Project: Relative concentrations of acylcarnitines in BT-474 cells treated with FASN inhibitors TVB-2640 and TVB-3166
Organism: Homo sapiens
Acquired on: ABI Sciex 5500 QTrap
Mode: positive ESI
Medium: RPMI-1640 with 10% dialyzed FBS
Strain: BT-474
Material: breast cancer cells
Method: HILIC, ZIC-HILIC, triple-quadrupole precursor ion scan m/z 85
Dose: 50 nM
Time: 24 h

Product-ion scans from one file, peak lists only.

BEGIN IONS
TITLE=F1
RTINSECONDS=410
205.4 100
204.0 54
204.8 54
359.9 54
205.1 46
278.1 46
407.9 46
203.8 38
204.2 38
185.2 31
END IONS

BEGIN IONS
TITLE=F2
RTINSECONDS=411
205.1 100
186.0 83
204.2 83
205.3 83
278.1 83
187.2 67
205.5 67
213.2 67
276.5 67
278.3 67
END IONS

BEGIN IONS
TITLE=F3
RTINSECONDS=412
205.2 100
204.3 58
204.8 58
205.5 50
185.9 42
278.0 33
288.9 33
185.3 25
186.1 25
203.8 25
END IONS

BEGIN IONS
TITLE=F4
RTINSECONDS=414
278.0 100
205.1 57
205.4 57
236.4 57
186.9 43
204.3 36
185.4 29
192.0 29
253.2 29
340.2 29
END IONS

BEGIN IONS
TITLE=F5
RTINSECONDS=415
214.0 100
277.9 100
185.2 71
278.2 71
187.2 57
204.8 57
359.8 57
368.4 57
418.0 57
185.6 43
END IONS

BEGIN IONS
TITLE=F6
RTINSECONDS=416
204.3 100
236.4 71
278.2 71
202.6 57
204.1 57
213.8 57
236.2 57
185.0 43
185.2 43
194.0 43
END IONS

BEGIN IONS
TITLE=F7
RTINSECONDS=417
214.0 100
360.2 100
204.8 67
214.4 67
236.0 67
236.4 67
278.2 67
203.0 50
205.2 50
257.1 50
END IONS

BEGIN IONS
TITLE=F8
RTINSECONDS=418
205.2 100
192.4 40
213.3 40
277.9 40
278.3 40
212.0 30
213.6 30
279.0 30
289.0 30
186.9 20
END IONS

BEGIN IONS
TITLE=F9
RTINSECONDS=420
360.2 100
195.5 44
277.3 44
199.0 33
204.4 33
205.3 33
231.9 33
235.8 33
246.5 33
302.9 33
END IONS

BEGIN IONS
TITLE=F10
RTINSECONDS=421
192.1 100
257.4 71
248.0 57
185.2 43
186.3 43
191.9 43
229.5 43
236.6 43
264.2 43
297.0 43
END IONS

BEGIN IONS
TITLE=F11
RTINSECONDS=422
278.3 100
347.2 83
206.0 67
228.1 67
248.0 67
185.2 50
233.1 50
299.5 50
326.4 50
337.3 50
END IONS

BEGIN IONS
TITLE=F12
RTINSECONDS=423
360.1 100
207.0 75
231.4 75
248.2 75
268.5 75
289.1 75
319.2 75
336.8 75
199.0 50
205.3 50
END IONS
